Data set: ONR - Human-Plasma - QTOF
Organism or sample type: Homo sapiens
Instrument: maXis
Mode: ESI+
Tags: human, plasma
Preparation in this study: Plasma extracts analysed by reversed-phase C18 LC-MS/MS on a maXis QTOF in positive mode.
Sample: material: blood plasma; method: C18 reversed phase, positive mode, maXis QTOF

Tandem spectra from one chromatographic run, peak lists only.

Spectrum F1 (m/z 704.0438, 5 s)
mz 602.024 int 61
mz 644.012 int 1000
mz 645.010 int 119

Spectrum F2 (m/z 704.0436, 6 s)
mz 582.024 int 47
mz 602.017 int 156
mz 644.007 int 1000
mz 645.013 int 141
mz 646.015 int 47
mz 685.975 int 68

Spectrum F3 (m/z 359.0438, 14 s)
mz 112.897 int 34
mz 126.974 int 52
mz 132.003 int 229
mz 134.019 int 34
mz 138.053 int 32
mz 144.986 int 28
mz 146.018 int 116
mz 160.035 int 60
mz 175.046 int 50
mz 178.007 int 63
mz 189.062 int 53
mz 199.990 int 319
mz 204.025 int 225
mz 226.006 int 71
mz 228.021 int 29
mz 241.015 int 33
mz 243.033 int 53
mz 255.033 int 247
mz 257.048 int 196
mz 269.049 int 1000
mz 270.051 int 77
mz 271.062 int 65
mz 283.026 int 42
mz 287.057 int 39
mz 301.037 int 429
mz 302.044 int 27
mz 315.055 int 61
mz 359.043 int 724

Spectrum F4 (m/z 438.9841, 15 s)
mz 80.948 int 87
mz 112.896 int 17
mz 126.975 int 27
mz 135.003 int 35
mz 138.905 int 20
mz 140.903 int 23
mz 162.051 int 24
mz 164.930 int 67
mz 196.865 int 28
mz 199.991 int 81
mz 203.053 int 23
mz 207.013 int 36
mz 208.891 int 22
mz 214.893 int 17
mz 255.033 int 59
mz 256.820 int 21
mz 269.049 int 26
mz 293.997 int 21
mz 323.022 int 43
mz 335.019 int 29
mz 337.039 int 38
mz 381.023 int 259
mz 382.022 int 39
mz 396.997 int 29
mz 403.008 int 1000
mz 404.010 int 135
mz 405.013 int 24
mz 421.018 int 17

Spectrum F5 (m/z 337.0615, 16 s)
mz 103.985 int 56
mz 132.003 int 520
mz 133.007 int 31
mz 134.019 int 48
mz 138.053 int 111
mz 146.019 int 385
mz 160.035 int 95
mz 164.029 int 47
mz 175.045 int 218
mz 178.009 int 207
mz 182.044 int 66
mz 189.061 int 63
mz 191.078 int 29
mz 203.042 int 37
mz 203.077 int 334
mz 204.024 int 692
mz 205.028 int 59
mz 217.056 int 108
mz 221.051 int 123
mz 221.085 int 55
mz 233.051 int 238
mz 235.067 int 75
mz 247.066 int 76
mz 261.045 int 135
mz 279.057 int 771
mz 280.060 int 46
mz 293.073 int 36
mz 337.062 int 1000

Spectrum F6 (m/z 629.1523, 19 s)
mz 160.061 int 81
mz 169.038 int 45
mz 204.024 int 22
mz 233.054 int 33
mz 243.070 int 17
mz 258.981 int 20
mz 279.060 int 30
mz 293.098 int 36
mz 315.080 int 122
mz 316.080 int 23
mz 331.045 int 131
mz 337.063 int 1000
mz 338.065 int 80
mz 349.052 int 28
mz 375.007 int 22
mz 393.021 int 42
mz 626.042 int 17

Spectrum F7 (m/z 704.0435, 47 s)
mz 582.012 int 48
mz 602.046 int 97
mz 644.011 int 1000
mz 645.018 int 115

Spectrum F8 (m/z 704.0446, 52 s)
mz 84.960 int 52
mz 602.023 int 87
mz 644.010 int 1000
mz 645.025 int 173

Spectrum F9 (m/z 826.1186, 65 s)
mz 146.059 int 19
mz 159.094 int 19
mz 188.071 int 328
mz 189.075 int 51
mz 205.097 int 148
mz 206.101 int 16
mz 249.063 int 14
mz 540.010 int 13
mz 622.028 int 1000
mz 623.033 int 150
mz 624.041 int 26
mz 644.005 int 12

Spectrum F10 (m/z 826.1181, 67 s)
mz 146.060 int 27
mz 159.091 int 10
mz 188.071 int 319
mz 189.075 int 35
mz 205.097 int 139
mz 206.100 int 17
mz 249.059 int 14
mz 540.002 int 26
mz 622.029 int 1000
mz 623.030 int 131
mz 624.036 int 22

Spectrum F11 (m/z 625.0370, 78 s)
mz 331.955 int 13
mz 393.970 int 27
mz 413.978 int 15
mz 415.971 int 16
mz 455.987 int 19
mz 475.995 int 23
mz 477.991 int 45
mz 540.006 int 112
mz 541.010 int 13
mz 558.017 int 38
mz 622.029 int 1000
mz 623.032 int 169

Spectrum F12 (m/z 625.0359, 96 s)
mz 331.955 int 10
mz 393.971 int 19
mz 413.977 int 13
mz 415.972 int 14
mz 455.987 int 20
mz 475.993 int 25
mz 477.989 int 43
mz 540.006 int 116
mz 541.009 int 16
mz 558.016 int 31
mz 622.029 int 1000
mz 623.031 int 172

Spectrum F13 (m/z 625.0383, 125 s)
mz 331.953 int 12
mz 351.960 int 10
mz 393.971 int 26
mz 413.977 int 15
mz 415.973 int 16
mz 455.987 int 19
mz 475.994 int 23
mz 477.990 int 43
mz 540.006 int 116
mz 541.007 int 15
mz 558.018 int 36
mz 622.029 int 1000
mz 623.032 int 175

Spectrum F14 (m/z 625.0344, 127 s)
mz 331.952 int 13
mz 393.972 int 23
mz 413.976 int 17
mz 415.974 int 15
mz 455.989 int 21
mz 475.994 int 24
mz 477.990 int 45
mz 540.006 int 114
mz 541.010 int 17
mz 558.017 int 30
mz 622.029 int 1000
mz 623.032 int 177

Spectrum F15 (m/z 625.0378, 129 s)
mz 331.953 int 11
mz 393.973 int 24
mz 413.977 int 16
mz 415.972 int 15
mz 455.988 int 22
mz 475.994 int 23
mz 477.990 int 43
mz 540.006 int 116
mz 541.008 int 15
mz 558.016 int 37
mz 622.029 int 1000
mz 623.031 int 177

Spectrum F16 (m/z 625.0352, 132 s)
mz 331.955 int 10
mz 351.960 int 10
mz 393.972 int 26
mz 413.976 int 14
mz 415.973 int 13
mz 455.987 int 20
mz 475.995 int 23
mz 477.990 int 42
mz 540.006 int 119
mz 541.009 int 12
mz 558.017 int 36
mz 622.029 int 1000
mz 623.032 int 178

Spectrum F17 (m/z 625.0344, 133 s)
mz 331.953 int 15
mz 393.971 int 22
mz 413.978 int 16
mz 415.973 int 15
mz 455.988 int 22
mz 475.993 int 23
mz 477.990 int 41
mz 540.006 int 119
mz 541.011 int 15
mz 558.016 int 33
mz 622.029 int 1000
mz 623.032 int 175

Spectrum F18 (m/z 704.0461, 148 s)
mz 602.022 int 82
mz 622.031 int 59
mz 644.010 int 1000
mz 645.014 int 148

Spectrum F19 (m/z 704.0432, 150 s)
mz 602.024 int 100
mz 644.011 int 1000
mz 645.013 int 121
mz 685.988 int 49

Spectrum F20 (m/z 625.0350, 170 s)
mz 331.954 int 13
mz 351.961 int 12
mz 393.971 int 22
mz 413.978 int 14
mz 415.972 int 13
mz 455.987 int 22
mz 475.993 int 26
mz 477.990 int 43
mz 540.006 int 111
mz 541.010 int 13
mz 558.017 int 36
mz 622.029 int 1000
mz 623.032 int 183

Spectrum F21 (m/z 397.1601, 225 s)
mz 361.184 int 53
mz 362.184 int 22
mz 397.161 int 1000

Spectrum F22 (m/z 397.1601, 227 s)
mz 176.896 int 12
mz 259.116 int 15
mz 361.185 int 76
mz 362.184 int 23
mz 363.188 int 10
mz 397.160 int 1000

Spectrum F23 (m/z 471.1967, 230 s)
mz 108.046 int 38
mz 135.066 int 16
mz 156.011 int 36
mz 156.075 int 177
mz 169.088 int 15
mz 211.066 int 16
mz 252.090 int 22
mz 254.103 int 37
mz 259.116 int 20
mz 311.081 int 64
mz 312.084 int 16
mz 344.109 int 14
mz 353.090 int 53
mz 383.103 int 16
mz 435.222 int 126
mz 468.260 int 20
mz 471.197 int 1000

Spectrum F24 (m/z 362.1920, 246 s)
mz 227.059 int 645
mz 245.074 int 395
mz 359.686 int 425
mz 362.190 int 1000

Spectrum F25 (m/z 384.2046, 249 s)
mz 89.062 int 111
mz 120.084 int 86
mz 160.923 int 92
mz 295.196 int 87
mz 384.203 int 1000

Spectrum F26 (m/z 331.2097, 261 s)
mz 184.110 int 18
mz 199.123 int 41
mz 210.084 int 35
mz 211.068 int 24
mz 212.097 int 62
mz 217.078 int 25
mz 226.066 int 20
mz 227.082 int 40
mz 227.119 int 159
mz 229.078 int 21
mz 240.091 int 30
mz 241.096 int 59
mz 242.102 int 34
mz 243.161 int 20
mz 247.086 int 32
mz 255.113 int 521
mz 256.116 int 87
mz 266.078 int 24
mz 268.082 int 49
mz 329.192 int 63
mz 331.210 int 1000

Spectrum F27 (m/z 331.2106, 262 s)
mz 85.031 int 27
mz 188.078 int 28
mz 210.091 int 46
mz 227.119 int 46
mz 240.096 int 34
mz 241.097 int 49
mz 255.114 int 133
mz 329.190 int 40
mz 331.210 int 1000

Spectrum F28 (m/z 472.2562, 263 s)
mz 133.089 int 23
mz 142.939 int 48
mz 172.942 int 22
mz 233.070 int 27
mz 469.170 int 24
mz 469.246 int 70
mz 469.744 int 53
mz 472.256 int 1000

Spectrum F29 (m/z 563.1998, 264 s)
mz 345.189 int 23
mz 351.122 int 21
mz 389.232 int 68
mz 527.219 int 136
mz 528.227 int 25
mz 529.223 int 62
mz 563.198 int 1000

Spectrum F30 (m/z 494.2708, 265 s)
mz 81.069 int 22
mz 89.062 int 16
mz 112.075 int 16
mz 177.106 int 16
mz 188.070 int 20
mz 259.040 int 20
mz 315.127 int 18
mz 315.153 int 22
mz 320.134 int 92
mz 332.223 int 21
mz 362.140 int 24
mz 453.183 int 21
mz 455.178 int 20
mz 491.163 int 243
mz 491.255 int 43
mz 491.765 int 38
mz 492.165 int 93
mz 492.282 int 29
mz 494.270 int 1000

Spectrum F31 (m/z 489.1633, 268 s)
mz 102.070 int 34
mz 103.036 int 32
mz 333.064 int 42
mz 349.024 int 51
mz 367.035 int 43
mz 385.059 int 34
mz 417.212 int 42
mz 453.184 int 128
mz 454.183 int 31
mz 455.185 int 49
mz 489.162 int 1000

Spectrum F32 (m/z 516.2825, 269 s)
mz 133.086 int 47
mz 144.078 int 49
mz 228.104 int 49
mz 257.107 int 44
mz 516.282 int 1000

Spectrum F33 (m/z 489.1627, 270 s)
mz 215.126 int 64
mz 269.128 int 54
mz 439.151 int 70
mz 453.184 int 148
mz 455.189 int 70
mz 489.164 int 1000

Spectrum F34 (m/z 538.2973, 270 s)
mz 133.086 int 26
mz 141.018 int 16
mz 144.078 int 27
mz 177.112 int 20
mz 209.115 int 17
mz 535.288 int 46
mz 535.792 int 15
mz 536.297 int 17
mz 538.296 int 1000

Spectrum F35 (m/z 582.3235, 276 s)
mz 522.271 int 121
mz 558.013 int 147
mz 582.321 int 1000

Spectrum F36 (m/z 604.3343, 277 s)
mz 133.084 int 23
mz 601.318 int 28
mz 604.335 int 1000

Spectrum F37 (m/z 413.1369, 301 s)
mz 93.069 int 42
mz 142.939 int 1000
mz 144.935 int 41
mz 145.100 int 52
mz 149.097 int 50
mz 157.101 int 99
mz 160.950 int 51
mz 197.132 int 79
mz 213.163 int 153
mz 214.173 int 35
mz 225.165 int 46
mz 227.185 int 42
mz 253.194 int 248
mz 254.200 int 68
mz 271.204 int 44

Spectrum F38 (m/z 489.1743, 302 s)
mz 136.922 int 600
mz 154.932 int 336
mz 169.065 int 58
mz 172.941 int 192
mz 177.947 int 166
mz 190.954 int 104
mz 195.959 int 163
mz 201.089 int 54
mz 208.966 int 55
mz 213.970 int 90
mz 229.086 int 141
mz 246.165 int 38
mz 308.855 int 36
mz 309.156 int 73
mz 327.163 int 224
mz 345.173 int 201
mz 346.185 int 66
mz 363.185 int 194
mz 364.188 int 41
mz 407.119 int 455
mz 408.125 int 143
mz 425.131 int 551
mz 426.132 int 96
mz 427.128 int 42
mz 443.140 int 1000
mz 444.146 int 158
mz 445.136 int 102
mz 461.150 int 98

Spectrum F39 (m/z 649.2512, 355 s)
mz 253.135 int 21
mz 255.112 int 33
mz 282.129 int 27
mz 283.107 int 33
mz 285.122 int 17
mz 286.129 int 17
mz 297.125 int 28
mz 299.140 int 1000
mz 300.143 int 240
mz 301.119 int 60
mz 301.148 int 39
mz 326.126 int 178
mz 327.131 int 57
mz 349.107 int 16
mz 411.151 int 25
mz 427.142 int 19
mz 428.160 int 95
mz 429.161 int 74
mz 649.248 int 106

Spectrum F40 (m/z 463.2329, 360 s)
mz 103.039 int 49
mz 113.022 int 104
mz 141.018 int 363
mz 149.059 int 108
mz 159.028 int 70
mz 163.073 int 58
mz 165.094 int 124
mz 191.107 int 1000
mz 192.109 int 67
mz 203.104 int 42
mz 205.122 int 399
mz 206.127 int 126
mz 217.122 int 330
mz 218.124 int 105
mz 231.139 int 210
mz 243.137 int 62
mz 245.154 int 153
mz 246.157 int 44
mz 269.188 int 72
mz 271.213 int 100
mz 287.203 int 312
mz 288.204 int 46
mz 445.220 int 43
mz 461.248 int 173

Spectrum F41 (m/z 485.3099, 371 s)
mz 483.293 int 138
mz 485.309 int 1000

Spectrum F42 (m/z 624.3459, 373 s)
mz 147.117 int 16
mz 159.118 int 12
mz 161.133 int 11
mz 255.211 int 259
mz 256.214 int 48
mz 273.222 int 58
mz 331.954 int 17
mz 393.971 int 32
mz 411.289 int 15
mz 413.976 int 19
mz 415.973 int 20
mz 429.299 int 11
mz 449.253 int 40
mz 450.257 int 12
mz 455.988 int 21
mz 475.994 int 30
mz 477.990 int 47
mz 540.007 int 121
mz 541.010 int 15
mz 558.017 int 39
mz 622.029 int 1000

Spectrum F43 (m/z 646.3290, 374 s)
mz 179.069 int 20
mz 199.020 int 34
mz 217.035 int 26
mz 255.213 int 14
mz 451.284 int 151
mz 452.285 int 41
mz 469.293 int 1000
mz 470.297 int 262
mz 471.299 int 61
mz 472.300 int 11
mz 511.304 int 63
mz 512.307 int 17
mz 644.013 int 18
mz 646.330 int 126

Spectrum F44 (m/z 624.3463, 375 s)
mz 147.117 int 11
mz 159.117 int 10
mz 161.133 int 12
mz 255.211 int 219
mz 256.215 int 44
mz 273.221 int 48
mz 274.225 int 10
mz 331.954 int 19
mz 351.960 int 14
mz 393.970 int 27
mz 411.290 int 11
mz 413.979 int 19
mz 415.973 int 18
mz 449.254 int 31
mz 455.988 int 26
mz 475.994 int 31
mz 477.990 int 52
mz 540.006 int 138
mz 541.008 int 15
mz 558.017 int 43
mz 622.029 int 1000

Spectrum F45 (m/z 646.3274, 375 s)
mz 163.001 int 16
mz 179.069 int 21
mz 199.021 int 25
mz 255.209 int 13
mz 433.266 int 14
mz 451.282 int 170
mz 452.283 int 23
mz 453.286 int 11
mz 469.292 int 1000
mz 470.296 int 278
mz 471.299 int 47
mz 511.303 int 69
mz 512.306 int 11
mz 644.011 int 27
mz 646.328 int 102

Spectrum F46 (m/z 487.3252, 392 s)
mz 175.147 int 41
mz 445.282 int 99
mz 487.324 int 1000

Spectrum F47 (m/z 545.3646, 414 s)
mz 99.046 int 47
mz 357.142 int 67
mz 545.364 int 1000

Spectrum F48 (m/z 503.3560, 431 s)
mz 95.089 int 19
mz 209.098 int 18
mz 467.294 int 100
mz 468.302 int 58
mz 503.355 int 1000

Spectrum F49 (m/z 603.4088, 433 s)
mz 199.023 int 46
mz 489.263 int 144
mz 559.225 int 44
mz 603.407 int 1000

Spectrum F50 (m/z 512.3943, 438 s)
mz 102.091 int 114
mz 123.118 int 248
mz 140.068 int 65
mz 255.231 int 388
mz 256.233 int 78
mz 272.256 int 52
mz 312.288 int 1000
mz 313.294 int 222
mz 339.295 int 68
mz 512.389 int 185

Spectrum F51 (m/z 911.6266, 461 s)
mz 82.951 int 54
mz 911.627 int 1000
